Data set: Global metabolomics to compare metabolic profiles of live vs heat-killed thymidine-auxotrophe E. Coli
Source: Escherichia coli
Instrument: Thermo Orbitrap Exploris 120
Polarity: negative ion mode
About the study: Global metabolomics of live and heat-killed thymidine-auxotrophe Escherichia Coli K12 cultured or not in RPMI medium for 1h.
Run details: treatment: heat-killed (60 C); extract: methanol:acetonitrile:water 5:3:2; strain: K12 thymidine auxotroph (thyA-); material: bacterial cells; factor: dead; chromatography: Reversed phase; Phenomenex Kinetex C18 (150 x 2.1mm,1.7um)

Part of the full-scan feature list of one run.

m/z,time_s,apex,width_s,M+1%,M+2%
169.016,212,9.4e4,6,-,-
419.169,212,7.9e4,6,-,-
758.526,212,4.4e5,21,35,-
127.341,212,1.8e5,6,-,-
529.297,212,9.4e4,4,-,-
307.195,212,8.9e4,3,-,-
484.331,212,8.9e4,9,-,-
75.506,212,7.3e5,46,-,-
751.586,212,5.8e5,39,-,-
365.280,212,4.2e5,11,-,-
509.386,212,4.0e5,14,-,-
83.025,212,3.7e5,2,-,-
509.383,212,3.6e5,14,-,-
724.613,212,2.8e5,12,-,-
439.301,212,2.2e5,10,-,-
693.544,212,2.0e5,10,-,-
652.518,212,1.8e5,3,-,-
816.496,212,1.3e5,14,-,-
169.389,212,1.2e5,5,-,-
281.129,212,1.1e5,8,-,-
468.289,212,1.1e5,8,-,-
747.518,212,1.0e5,4,-,-
761.560,212,7.4e4,2,-,-
77.955,212,6.4e4,3,-,-
581.401,213,4.4e5,41,-,-
691.501,213,2.9e5,5,-,-
75.617,213,2.5e5,38,-,-
703.600,213,2.4e5,6,-,-
677.580,213,2.2e5,27,-,-
769.670,213,1.2e5,8,-,-
72.993,213,1.0e5,7,-,-
749.624,213,9.1e4,1,-,-
160.911,213,8.1e4,1,-,-
457.275,213,7.3e4,3,-,-
500.253,213,6.7e4,4,-,-
370.262,213,4.6e5,30,-,-
351.231,213,1.5e5,16,-,-
592.336,213,1.2e5,2,-,-
88.004,213,9.4e4,3,-,-
718.530,213,8.3e4,2,-,-
169.888,213,6.6e4,2,-,-
716.520,213,2.6e5,3,-,-
75.009,213,1.0e5,7,-,-
369.268,214,5.0e5,6,16,-
715.423,214,1.6e5,8,71,-
629.368,214,2.1e5,10,-,-
402.141,214,1.9e5,2,-,-
582.404,214,1.9e5,25,-,-
740.517,214,1.8e5,4,-,-
127.341,214,1.7e5,6,-,-
694.584,214,1.4e5,3,-,-
518.281,214,1.2e5,22,-,-
398.258,214,9.8e4,3,-,-
145.027,214,9.7e4,2,-,-
446.259,214,9.1e4,2,-,-
355.029,214,8.7e4,4,-,-
667.315,214,8.4e4,2,-,-
525.358,214,7.8e4,1,-,-
753.588,214,7.7e4,5,-,-
517.261,214,6.7e4,3,-,-
153.869,214,7.3e5,4,-,-
134.897,214,1.9e5,5,-,-
291.066,214,1.7e5,10,-,-
415.211,214,1.4e5,13,-,-
925.844,214,1.2e5,2,86,-
504.212,214,1.1e5,4,-,-
696.590,214,9.6e4,1,-,-
774.464,214,9.1e4,3,-,-
379.252,214,7.2e5,3,21,-
349.091,214,4.3e5,56,-,-
758.659,214,1.8e5,2,-,-
341.223,214,1.5e5,1,-,-
589.469,214,1.3e5,2,-,-
523.350,214,1.2e5,2,-,-
160.938,214,9.9e4,5,-,-
419.133,214,8.6e4,9,-,-
497.129,214,7.0e4,2,-,-
796.587,214,6.3e4,2,-,-
345.168,215,3.5e5,45,-,-
716.521,215,2.9e5,4,-,-
757.657,215,1.9e5,4,-,-
824.647,215,1.5e5,8,-,-
514.369,215,1.1e5,2,-,-
596.453,215,9.2e4,2,-,-
828.569,215,9.1e4,4,-,-
365.253,215,4.1e5,4,-,-
751.634,215,8.4e4,2,-,-
445.372,215,1.9e5,2,-,-
899.624,215,1.3e5,8,-,-
792.405,215,1.1e5,5,-,-
793.401,215,9.3e4,7,-,-
661.359,215,8.8e4,4,-,-
704.591,215,8.2e4,5,-,-
404.140,215,7.9e4,1,-,-
725.499,215,2.8e5,8,-,-
683.549,215,2.1e5,6,-,-
136.026,215,1.4e5,9,-,-
348.093,215,1.1e5,8,-,-
480.120,215,1.1e5,2,-,-
833.504,215,6.9e4,2,-,-
